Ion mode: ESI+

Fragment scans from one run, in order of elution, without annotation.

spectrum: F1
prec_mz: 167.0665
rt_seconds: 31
mz: [84.947, 84.961, 102.970, 120.080, 120.976, 121.084, 125.983, 131.050, 143.001, 143.990, 146.002, 149.053, 151.039, 153.908, 157.044, 164.922, 167.066]
h: [685, 2229, 886, 10000, 743, 1515, 657, 629, 943, 629, 743, 571, 1000, 857, 800, 514, 8398]

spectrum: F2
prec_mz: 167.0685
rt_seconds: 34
mz: [84.962, 102.970, 120.081, 120.978, 121.083, 133.015, 137.026, 143.992, 162.016, 167.068]
h: [1948, 1359, 2000, 564, 487, 667, 667, 564, 1256, 10000]

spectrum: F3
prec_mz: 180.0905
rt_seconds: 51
mz: [105.069, 121.015, 125.092, 127.048, 133.990, 140.920, 143.107, 154.054, 155.974, 156.046, 159.028, 161.061, 171.085, 172.877, 180.089]
h: [445, 820, 609, 539, 421, 445, 984, 1007, 421, 632, 679, 375, 10000, 539, 6860]

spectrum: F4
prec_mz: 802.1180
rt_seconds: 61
mz: [177.062, 181.050, 181.085, 183.098, 425.143, 425.180, 429.033, 439.120, 526.044, 531.979, 561.061, 562.969, 570.385, 603.094, 608.100, 608.389, 619.542, 642.832, 644.010, 645.984, 684.487, 757.956]
h: [735, 1941, 10000, 7207, 912, 912, 706, 618, 823, 853, 1000, 676, 883, 647, 735, 883, 883, 970, 2854, 618, 706, 1118]

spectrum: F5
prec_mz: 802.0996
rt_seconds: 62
mz: [181.056, 181.084, 183.072, 183.097, 217.082, 303.944, 337.025, 438.065, 448.542, 463.103, 481.181, 507.006, 511.038, 519.993, 534.142, 566.845, 569.815, 593.109, 602.039, 625.058, 644.014, 683.305]
h: [474, 10000, 536, 4517, 392, 660, 412, 515, 577, 598, 536, 825, 845, 577, 619, 536, 412, 474, 721, 660, 1793, 495]

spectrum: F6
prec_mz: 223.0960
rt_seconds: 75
mz: [79.056, 139.107, 176.980, 184.974, 198.955, 204.922, 210.048, 213.056, 223.093]
h: [884, 671, 823, 793, 762, 671, 823, 1006, 10000]

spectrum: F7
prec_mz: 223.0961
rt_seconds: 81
mz: [97.072, 119.085, 135.063, 136.923, 161.011, 187.029, 188.972, 199.062, 199.985, 206.085, 207.100, 223.093]
h: [495, 473, 688, 409, 559, 495, 387, 409, 581, 430, 731, 10000]

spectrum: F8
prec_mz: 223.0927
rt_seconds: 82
mz: [120.080, 126.056, 145.103, 151.064, 154.947, 156.000, 159.948, 179.069, 185.129, 205.083, 223.094]
h: [368, 420, 578, 315, 420, 368, 473, 385, 490, 893, 10000]

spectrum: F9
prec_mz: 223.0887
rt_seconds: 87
mz: [147.977, 152.078, 163.072, 186.085, 188.975, 198.962, 205.086]
h: [5000, 5276, 5833, 10000, 5556, 4444, 5276]

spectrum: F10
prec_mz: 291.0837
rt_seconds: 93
mz: [111.041, 123.012, 123.043, 139.014, 139.038, 147.042, 151.041, 157.040, 161.062, 162.058, 165.056, 179.066, 181.054, 186.024, 207.065, 208.069, 232.068, 245.041, 247.084, 249.068, 289.130, 291.086]
h: [543, 523, 2153, 563, 10000, 644, 403, 463, 423, 403, 3198, 403, 403, 583, 966, 684, 563, 463, 403, 443, 624, 1750]

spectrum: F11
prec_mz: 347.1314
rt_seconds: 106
mz: [125.057, 127.040, 139.037, 153.055, 153.150, 154.064, 163.038, 185.082, 186.091, 187.075, 191.072, 191.890, 199.031, 212.084, 221.070, 260.073, 297.069, 302.192, 308.042, 316.997, 327.083, 345.190]
h: [674, 723, 651, 4241, 867, 1301, 626, 10000, 1976, 1060, 554, 795, 602, 651, 674, 699, 530, 578, 626, 530, 771, 530]

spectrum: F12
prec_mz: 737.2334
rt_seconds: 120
mz: [97.023, 125.062, 167.033, 185.079, 219.020, 232.061, 259.060, 268.080, 280.070, 314.065, 351.106, 403.091, 406.111, 453.142, 487.109, 496.978, 498.148, 499.151, 501.156, 517.122, 535.127, 737.227]
h: [280, 302, 309, 2725, 662, 446, 618, 381, 446, 288, 295, 546, 417, 280, 323, 280, 10000, 1941, 323, 1884, 582, 633]

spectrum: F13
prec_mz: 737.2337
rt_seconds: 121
mz: [133.047, 185.081, 211.055, 227.092, 230.177, 268.070, 313.057, 351.101, 403.098, 445.091, 454.134, 497.792, 498.149, 498.654, 499.152, 499.662, 500.152, 501.158, 517.128, 518.128, 535.130, 537.110]
h: [446, 1517, 625, 591, 457, 670, 815, 1495, 681, 714, 491, 435, 10000, 4778, 1373, 558, 435, 781, 2288, 1094, 714, 480]

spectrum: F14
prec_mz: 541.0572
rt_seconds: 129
mz: [108.045, 116.030, 156.011, 157.013, 269.137, 271.031, 272.032, 273.029, 281.138]
h: [209, 292, 3591, 743, 326, 10000, 1171, 972, 452]

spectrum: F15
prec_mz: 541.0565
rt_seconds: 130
mz: [108.045, 156.011, 157.015, 158.010, 269.134, 271.032, 272.032, 273.028, 293.016]
h: [253, 4404, 543, 271, 242, 10000, 1292, 919, 213]

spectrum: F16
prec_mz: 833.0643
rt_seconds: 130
mz: [271.030, 293.014, 294.017, 295.011, 311.020, 313.015, 563.041, 564.047, 565.038]
h: [408, 10000, 1597, 1129, 760, 240, 1309, 672, 296]

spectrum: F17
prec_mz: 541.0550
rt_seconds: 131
mz: [108.044, 156.010, 157.014, 267.151, 271.032, 272.032, 273.028, 283.151]
h: [246, 4163, 557, 222, 10000, 742, 1037, 339]

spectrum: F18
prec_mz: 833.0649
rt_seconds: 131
mz: [271.028, 293.013, 294.017, 295.009, 311.022, 563.040, 564.034, 565.018]
h: [264, 10000, 1432, 497, 550, 1428, 395, 356]

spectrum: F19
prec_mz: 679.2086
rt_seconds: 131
mz: [156.012, 191.040, 196.101, 205.051, 244.153, 259.055, 271.032, 279.002, 348.098, 351.162, 391.163, 408.172, 409.183, 410.190, 411.195, 454.068, 498.701, 534.525, 541.675, 556.121, 646.384, 652.160]
h: [474, 660, 515, 536, 536, 495, 1278, 619, 495, 474, 495, 515, 10000, 5239, 763, 474, 515, 474, 639, 681, 598, 639]

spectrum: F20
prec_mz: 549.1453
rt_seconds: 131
mz: [147.042, 156.008, 223.126, 271.032, 273.031, 277.106, 277.142, 279.121, 280.121, 280.151, 281.136, 283.078, 283.153, 285.956, 292.967, 293.023, 295.157, 299.082, 326.983, 335.162, 419.986, 529.155]
h: [551, 750, 474, 1101, 566, 703, 551, 10000, 1499, 474, 3210, 352, 3516, 535, 398, 1193, 566, 398, 367, 566, 443, 413]

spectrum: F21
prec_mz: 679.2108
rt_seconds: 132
mz: [156.009, 164.105, 258.937, 271.033, 281.033, 286.067, 291.084, 293.024, 346.863, 347.091, 387.012, 387.164, 409.184, 409.907, 410.165, 410.178, 411.194, 412.193, 510.129, 542.190, 545.533, 676.979]
h: [1276, 599, 599, 1771, 1042, 755, 625, 573, 677, 677, 703, 677, 10000, 599, 1432, 1615, 1068, 1224, 573, 859, 755, 938]

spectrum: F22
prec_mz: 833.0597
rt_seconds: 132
mz: [163.039, 205.989, 256.036, 273.118, 293.011, 294.013, 295.012, 311.020, 312.024, 315.110, 347.158, 423.979, 498.535, 527.523, 558.669, 563.002, 563.044, 564.040, 565.024, 565.115, 695.199, 772.446]
h: [215, 201, 208, 237, 10000, 1390, 1168, 394, 294, 237, 265, 251, 301, 265, 215, 358, 839, 839, 280, 258, 215, 344]

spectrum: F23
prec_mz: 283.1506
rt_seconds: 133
mz: [98.113, 123.080, 139.112, 159.081, 163.110, 167.068, 187.085, 189.097, 191.007, 223.136, 224.102, 251.160, 259.964, 263.037, 265.141, 268.844, 271.938, 272.141, 281.134, 283.154]
h: [459, 551, 528, 436, 528, 459, 528, 688, 413, 551, 459, 573, 504, 573, 3853, 642, 482, 436, 2615, 10000]

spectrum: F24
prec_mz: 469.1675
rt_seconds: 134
mz: [184.042, 201.035, 213.112, 232.071, 236.033, 238.063, 250.006, 259.077, 271.026, 277.108, 283.150, 289.064, 304.052, 309.123, 317.078, 328.982, 336.079, 370.125, 370.199, 387.118, 438.150, 469.167]
h: [651, 953, 721, 1326, 558, 814, 744, 907, 605, 861, 1024, 651, 953, 744, 581, 698, 790, 605, 651, 767, 790, 10000]

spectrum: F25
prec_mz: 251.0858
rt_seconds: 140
mz: [97.063, 116.984, 119.087, 142.071, 152.057, 160.090, 164.084, 168.073, 234.089, 237.031, 251.089]
h: [5748, 6249, 5996, 4747, 7498, 4747, 4747, 7998, 6497, 5248, 10000]

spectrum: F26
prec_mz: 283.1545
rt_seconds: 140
mz: [81.069, 91.038, 111.043, 121.099, 139.050, 162.029, 177.009, 191.066, 194.104, 222.120, 225.110, 242.085, 247.132, 251.075, 252.091, 260.089, 265.132, 267.182, 268.078, 269.077, 281.135, 283.151]
h: [453, 453, 536, 763, 536, 721, 1072, 453, 495, 453, 495, 701, 763, 453, 453, 721, 453, 453, 928, 639, 515, 10000]

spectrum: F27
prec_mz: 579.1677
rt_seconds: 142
mz: [95.050, 155.069, 180.076, 181.097, 205.045, 223.074, 233.129, 235.097, 236.067, 265.121, 265.147, 290.048, 291.005, 339.183, 365.094, 397.158, 489.136, 496.125, 563.094, 576.154, 577.188, 579.167]
h: [424, 609, 443, 498, 664, 627, 498, 554, 443, 461, 535, 535, 535, 1070, 609, 978, 664, 554, 517, 517, 517, 10000]

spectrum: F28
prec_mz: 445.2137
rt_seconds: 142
mz: [95.048, 143.092, 144.051, 149.092, 159.044, 167.106, 182.082, 187.116, 193.086, 199.109, 211.110, 219.137, 225.139, 236.137, 245.043, 247.100, 247.135, 265.142, 266.147, 318.084, 362.155, 443.225]
h: [577, 435, 334, 506, 334, 516, 334, 455, 587, 344, 577, 354, 385, 364, 476, 374, 1650, 10000, 2146, 344, 354, 395]

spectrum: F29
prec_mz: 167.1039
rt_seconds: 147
mz: [82.073, 84.959, 114.973, 121.102, 131.088, 133.064, 138.992, 149.096, 154.069, 165.055, 167.103]
h: [887, 1912, 1024, 614, 580, 546, 853, 1946, 1092, 1126, 10000]

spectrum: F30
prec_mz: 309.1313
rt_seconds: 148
mz: [76.042, 111.044, 122.026, 130.028, 131.096, 135.082, 135.120, 151.041, 151.062, 157.073, 167.102, 209.105, 213.044, 217.075, 237.026, 249.031, 251.189, 298.171, 306.908, 307.111, 307.151, 309.133]
h: [864, 833, 679, 1049, 741, 771, 741, 679, 710, 679, 926, 1049, 771, 803, 1019, 679, 1111, 771, 864, 2993, 1945, 10000]

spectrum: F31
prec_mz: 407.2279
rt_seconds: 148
mz: [98.979, 140.034, 183.094, 191.035, 191.110, 196.060, 209.054, 223.073, 224.009, 228.824, 245.032, 245.129, 265.040, 273.078, 293.154, 316.145, 326.091, 327.088, 345.164, 388.279, 405.211, 407.224]
h: [748, 810, 1121, 997, 748, 748, 872, 872, 779, 717, 1090, 810, 872, 748, 748, 903, 717, 717, 717, 872, 748, 10000]

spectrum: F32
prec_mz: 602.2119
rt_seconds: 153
mz: [97.065, 204.079, 241.143, 249.110, 250.110, 251.130, 267.079, 267.122, 268.127, 292.093, 296.044, 309.167, 310.133, 321.116, 360.172, 391.114, 428.150, 457.151, 495.157, 521.185, 590.201, 602.209]
h: [588, 735, 570, 10000, 1213, 735, 625, 2206, 1691, 588, 662, 717, 790, 827, 698, 864, 625, 588, 883, 662, 1085, 3162]

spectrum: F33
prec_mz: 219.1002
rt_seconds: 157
mz: [112.110, 129.073, 131.050, 131.085, 137.063, 144.048, 146.075, 151.073, 157.061, 159.024, 159.079, 161.099, 169.064, 174.066, 175.081, 187.076, 189.094, 201.089, 202.090, 209.020, 217.107, 219.101]
h: [573, 1549, 775, 2020, 707, 943, 2122, 1010, 808, 1111, 606, 1077, 875, 1145, 741, 1145, 1179, 1986, 808, 1044, 673, 10000]

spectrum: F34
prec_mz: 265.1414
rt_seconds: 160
mz: [100.048, 127.074, 129.050, 154.949, 163.012, 189.090, 190.076, 218.055, 222.101, 223.062, 227.116, 231.143, 247.125, 248.139, 249.108, 263.126, 263.169, 265.138]
h: [815, 611, 428, 407, 346, 529, 407, 591, 428, 407, 489, 713, 937, 509, 652, 529, 468, 10000]

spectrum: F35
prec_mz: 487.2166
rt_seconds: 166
mz: [151.036, 159.081, 166.081, 183.052, 187.064, 215.072, 229.083, 253.087, 267.163, 281.105, 301.117, 301.756, 313.086, 320.150, 335.049, 335.087, 337.178, 355.172, 444.065, 444.239, 456.695, 487.217]
h: [611, 543, 814, 565, 543, 792, 588, 656, 1199, 565, 634, 792, 565, 656, 724, 950, 701, 543, 769, 543, 543, 10000]

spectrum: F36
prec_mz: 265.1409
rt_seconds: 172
mz: [99.045, 131.086, 135.078, 145.101, 149.094, 167.109, 184.078, 184.233, 189.125, 195.062, 199.042, 200.088, 202.141, 203.070, 206.040, 231.138, 239.080, 244.051, 246.032, 249.126, 262.924, 265.142]
h: [331, 361, 331, 301, 541, 241, 526, 256, 286, 301, 376, 466, 496, 301, 271, 436, 301, 316, 436, 376, 286, 10000]

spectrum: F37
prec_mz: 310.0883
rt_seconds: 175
mz: [95.089, 140.046, 145.023, 157.036, 163.015, 167.072, 168.078, 171.022, 184.018, 189.013, 198.064, 202.051, 227.128, 232.077, 249.176, 253.151, 263.079, 275.210, 276.039, 295.154, 308.152, 310.087]
h: [4230, 4358, 4487, 3463, 3848, 10000, 3463, 3463, 3334, 6283, 4358, 4230, 4487, 6668, 3719, 3334, 5000, 3591, 3334, 3848, 5642, 4743]

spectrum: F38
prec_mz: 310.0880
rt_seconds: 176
mz: [97.027, 98.031, 120.984, 121.099, 125.063, 133.065, 155.074, 161.018, 167.067, 194.127, 197.044, 202.053, 205.166, 229.892, 235.098, 237.023, 264.090, 273.184, 291.195, 293.065, 295.156, 308.161]
h: [10000, 5325, 3586, 4020, 3586, 3261, 3261, 4237, 6956, 3153, 4129, 4237, 3153, 3153, 3586, 7498, 3261, 4346, 3261, 3153, 3369, 8366]

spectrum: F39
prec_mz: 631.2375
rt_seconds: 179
mz: [147.076, 181.047, 182.035, 209.078, 231.971, 239.013, 258.079, 305.145, 313.659, 318.948, 335.091, 351.192, 383.000, 455.080, 467.211, 508.712, 516.594, 549.720, 552.229, 628.358, 629.736, 631.237]
h: [475, 1300, 527, 650, 475, 791, 685, 580, 527, 527, 580, 703, 510, 475, 475, 756, 580, 598, 492, 475, 650, 10000]

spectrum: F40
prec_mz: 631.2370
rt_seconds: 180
mz: [181.046, 262.115, 272.151, 308.213, 319.179, 338.064, 345.027, 349.153, 367.208, 378.195, 381.130, 403.113, 429.140, 431.180, 457.192, 470.185, 471.127, 487.073, 507.160, 540.631, 613.201, 631.242]
h: [551, 607, 588, 533, 478, 588, 588, 533, 478, 478, 496, 478, 1030, 588, 772, 496, 735, 570, 496, 643, 496, 10000]

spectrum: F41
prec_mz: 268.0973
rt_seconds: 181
mz: [89.065, 96.044, 99.068, 112.089, 133.036, 150.101, 161.095, 163.118, 168.014, 185.051, 191.097, 201.065, 215.910, 217.955, 237.116, 238.053, 241.073, 249.143, 251.210, 260.116, 263.077, 268.099]
h: [6757, 9461, 6757, 8379, 10000, 8651, 7029, 7296, 8379, 7029, 9733, 7029, 8379, 6757, 8107, 7296, 10000, 7029, 6485, 7840, 8917, 9733]

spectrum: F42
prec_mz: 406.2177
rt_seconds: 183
mz: [85.028, 87.041, 89.059, 127.152, 131.084, 178.033, 183.102, 189.016, 199.126, 207.090, 210.116, 233.098, 245.052, 262.153, 263.126, 266.099, 272.081, 303.137, 369.137, 388.200, 395.729, 406.216]
h: [887, 1160, 1024, 990, 887, 887, 1194, 1058, 819, 1262, 956, 956, 1160, 1229, 956, 1092, 1229, 956, 1058, 1024, 1638, 10000]

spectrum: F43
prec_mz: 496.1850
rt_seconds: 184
mz: [107.050, 117.073, 133.060, 134.067, 149.060, 151.040, 177.058, 181.032, 229.054, 258.083, 265.080, 267.083, 289.071, 297.148, 307.084, 315.162, 337.146, 353.108, 401.179, 415.164, 493.266, 496.185]
h: [5225, 836, 2076, 811, 1002, 1622, 1456, 836, 787, 1790, 1790, 2267, 1193, 2267, 787, 1862, 1146, 1814, 836, 1862, 883, 10000]

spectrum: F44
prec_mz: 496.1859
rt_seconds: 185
mz: [107.047, 133.064, 133.083, 149.061, 150.059, 166.089, 173.135, 181.052, 216.077, 258.080, 258.798, 265.077, 267.089, 289.069, 297.146, 315.155, 327.086, 337.143, 338.099, 361.436, 415.174, 496.184]
h: [4951, 1300, 1025, 950, 950, 875, 1400, 2175, 1250, 1274, 900, 2100, 1775, 1250, 4099, 1050, 1675, 850, 950, 1000, 925, 10000]

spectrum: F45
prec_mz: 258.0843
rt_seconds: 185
mz: [98.974, 107.049, 108.053, 109.099, 130.999, 158.999, 177.008, 177.063, 178.057, 191.110, 192.084, 194.053, 205.022, 216.071, 223.017, 223.052, 223.135, 235.096, 237.033, 239.057, 247.064, 248.071]
h: [691, 10000, 1415, 789, 888, 888, 855, 954, 724, 888, 1053, 855, 724, 1053, 724, 757, 855, 921, 987, 855, 2961, 888]

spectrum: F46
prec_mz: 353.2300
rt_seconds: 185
mz: [84.085, 85.037, 144.084, 177.007, 186.062, 202.102, 226.106, 237.116, 247.066, 258.065, 280.026, 281.129, 283.074, 292.923, 295.206, 307.150, 316.901, 335.213, 336.221, 351.175, 351.214, 353.229]
h: [249, 333, 416, 260, 353, 374, 385, 634, 291, 312, 270, 281, 260, 291, 291, 260, 312, 1133, 374, 1196, 1289, 10000]

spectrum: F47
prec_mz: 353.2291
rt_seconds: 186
mz: [99.045, 150.092, 153.045, 168.091, 178.999, 188.020, 205.150, 237.113, 249.116, 263.066, 267.094, 271.133, 281.174, 291.079, 293.178, 301.068, 321.214, 333.247, 335.208, 351.179, 351.219, 353.230]
h: [318, 318, 347, 463, 434, 405, 333, 521, 463, 420, 1085, 347, 362, 521, 391, 434, 391, 362, 1143, 2054, 1678, 10000]

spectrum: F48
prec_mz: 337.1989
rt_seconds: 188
mz: [165.076, 181.039, 203.028, 219.101, 222.065, 223.163, 231.140, 265.008, 266.061, 277.099, 279.120, 283.095, 295.081, 299.062, 301.164, 304.369, 306.105, 307.987, 319.182, 335.157, 335.185, 337.197]
h: [469, 525, 375, 432, 488, 413, 432, 544, 507, 544, 394, 619, 713, 413, 488, 432, 544, 413, 919, 432, 1876, 10000]

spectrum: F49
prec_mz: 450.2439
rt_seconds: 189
mz: [89.055, 113.957, 133.075, 156.037, 158.078, 179.071, 197.011, 238.050, 241.111, 264.121, 267.053, 279.119, 307.104, 349.243, 402.228, 407.151, 417.216, 439.252, 439.283, 447.240, 448.231, 450.246]
h: [977, 720, 951, 977, 797, 925, 1028, 694, 720, 848, 823, 874, 1105, 823, 745, 900, 874, 694, 1054, 1260, 771, 10000]

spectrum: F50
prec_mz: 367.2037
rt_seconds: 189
mz: [116.062, 133.090, 157.056, 199.130, 212.107, 239.003, 247.090, 249.102, 251.123, 261.057, 263.008, 263.091, 264.107, 275.125, 291.237, 301.094, 315.096, 327.073, 349.194, 365.194, 365.294, 367.208]
h: [581, 968, 602, 602, 688, 710, 624, 882, 839, 667, 839, 624, 624, 710, 581, 925, 667, 968, 2086, 2795, 688, 10000]

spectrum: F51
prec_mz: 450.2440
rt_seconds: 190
mz: [148.112, 162.854, 166.092, 203.063, 217.098, 220.133, 224.850, 229.076, 250.129, 254.140, 279.207, 295.111, 298.132, 301.106, 336.995, 398.120, 398.963, 431.197, 447.234, 447.731, 448.243, 450.244]
h: [718, 718, 665, 665, 798, 931, 1170, 692, 825, 931, 825, 745, 692, 771, 692, 692, 851, 1037, 1197, 1383, 1516, 10000]

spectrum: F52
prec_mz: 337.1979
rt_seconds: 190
mz: [125.095, 131.048, 131.086, 131.101, 131.968, 155.066, 189.041, 209.041, 211.079, 213.117, 230.085, 234.202, 259.096, 273.897, 279.138, 281.186, 285.946, 289.096, 296.024, 335.116, 335.188, 337.199]
h: [821, 762, 587, 909, 616, 762, 674, 1818, 1232, 1173, 821, 880, 674, 587, 939, 821, 704, 733, 733, 997, 3342, 10000]

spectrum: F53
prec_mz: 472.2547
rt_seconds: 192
mz: [133.085, 137.092, 147.042, 154.052, 166.093, 185.048, 221.125, 225.021, 245.177, 252.895, 263.200, 265.133, 308.988, 313.136, 319.104, 323.092, 370.137, 386.105, 469.212, 469.233, 470.725, 472.258]
h: [1036, 699, 725, 777, 881, 596, 674, 674, 699, 751, 674, 855, 933, 1477, 777, 803, 648, 648, 1166, 1295, 829, 10000]

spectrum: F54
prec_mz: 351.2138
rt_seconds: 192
mz: [131.090, 177.087, 189.081, 193.049, 204.959, 205.080, 209.081, 221.087, 235.090, 255.142, 293.142, 293.175, 298.080, 301.212, 302.128, 333.170, 333.209, 336.146, 349.119, 349.169, 349.202, 351.215]
h: [251, 213, 258, 251, 243, 281, 327, 258, 365, 220, 274, 327, 228, 258, 228, 251, 950, 213, 281, 722, 425, 10000]

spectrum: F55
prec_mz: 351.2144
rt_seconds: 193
mz: [121.100, 133.084, 167.068, 176.081, 182.035, 185.939, 207.101, 235.095, 238.102, 255.036, 262.046, 275.189, 278.044, 293.143, 293.173, 310.094, 322.134, 331.167, 333.206, 335.220, 349.197, 351.214]
h: [351, 670, 318, 472, 318, 384, 329, 2327, 296, 384, 307, 274, 296, 1174, 538, 329, 329, 329, 395, 505, 2184, 10000]

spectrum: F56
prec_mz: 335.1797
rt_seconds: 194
mz: [93.070, 111.040, 115.109, 123.945, 128.151, 133.065, 136.109, 167.070, 179.067, 238.919, 251.080, 253.072, 271.027, 281.891, 291.120, 304.047, 317.184, 319.175, 327.226, 333.129, 333.168, 335.182]
h: [486, 544, 427, 544, 621, 893, 388, 563, 408, 505, 427, 621, 446, 408, 505, 446, 486, 408, 563, 679, 1534, 10000]

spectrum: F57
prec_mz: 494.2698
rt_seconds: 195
mz: [118.096, 147.063, 178.119, 179.108, 188.105, 188.995, 207.097, 227.181, 232.126, 245.152, 276.171, 284.926, 296.054, 327.095, 397.265, 419.256, 424.054, 481.275, 483.285, 491.190, 491.272, 494.269]
h: [377, 533, 454, 403, 844, 403, 390, 377, 403, 403, 454, 428, 428, 481, 442, 428, 416, 442, 1143, 468, 935, 10000]

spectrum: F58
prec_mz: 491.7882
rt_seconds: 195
mz: [89.061, 143.030, 188.106, 221.044, 227.092, 229.076, 232.133, 239.146, 249.139, 260.945, 290.923, 339.055, 363.108, 367.154, 381.161, 389.114, 394.124, 418.058, 451.129, 469.255, 483.287, 483.772]
h: [8445, 7113, 7779, 5559, 9112, 5781, 7113, 10000, 6447, 6447, 5336, 5336, 6225, 5336, 9334, 5559, 7113, 9334, 6003, 6447, 7557, 5559]

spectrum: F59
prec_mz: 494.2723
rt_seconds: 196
mz: [132.054, 144.074, 149.097, 159.042, 168.099, 204.077, 227.103, 252.097, 259.967, 262.094, 281.153, 309.070, 323.195, 408.130, 413.110, 461.273, 483.787, 484.318, 486.264, 492.050, 492.232, 494.266]
h: [710, 1284, 683, 683, 710, 847, 710, 1011, 820, 656, 656, 929, 738, 656, 738, 792, 901, 1038, 874, 792, 1011, 10000]

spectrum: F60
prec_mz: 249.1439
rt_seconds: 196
mz: [119.080, 143.007, 164.060, 165.070, 177.039, 181.089, 184.969, 185.030, 191.101, 193.123, 195.080, 199.051, 207.094, 207.854, 211.020, 212.019, 224.930, 224.975, 247.016]
h: [6833, 9514, 10000, 6833, 5123, 5612, 5855, 5123, 4880, 5855, 5855, 6587, 8782, 4634, 5855, 7319, 9028, 3902, 3902]

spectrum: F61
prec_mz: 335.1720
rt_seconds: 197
mz: [95.011, 123.043, 127.059, 152.057, 176.093, 181.047, 190.009, 191.101, 228.987, 230.105, 240.045, 241.835, 260.034, 271.194, 293.255, 297.976, 299.103, 303.086, 315.126, 318.170, 320.213, 333.164]
h: [5193, 10000, 4422, 6921, 5962, 5575, 7112, 4038, 5575, 5766, 4229, 4807, 5962, 8458, 6539, 4807, 4613, 4613, 4807, 4229, 4229, 7880]

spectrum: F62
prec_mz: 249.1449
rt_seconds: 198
mz: [82.025, 149.092, 163.032, 173.004, 178.063, 183.087, 192.093, 196.166, 198.092, 201.079, 203.004, 205.037, 227.019, 235.108, 236.106, 240.098, 249.145]
h: [571, 1047, 1396, 952, 667, 920, 730, 540, 793, 667, 635, 571, 1047, 635, 952, 762, 10000]

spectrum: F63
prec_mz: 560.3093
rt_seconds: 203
mz: [81.033, 141.054, 174.074, 191.002, 198.155, 233.119, 235.069, 236.076, 243.153, 293.177, 336.145, 340.104, 362.078, 389.359, 442.262, 466.563, 489.217, 497.231, 541.382, 549.346, 558.309, 560.310]
h: [954, 723, 1098, 867, 925, 838, 1243, 751, 867, 809, 751, 1156, 838, 781, 781, 751, 838, 925, 751, 809, 838, 10000]
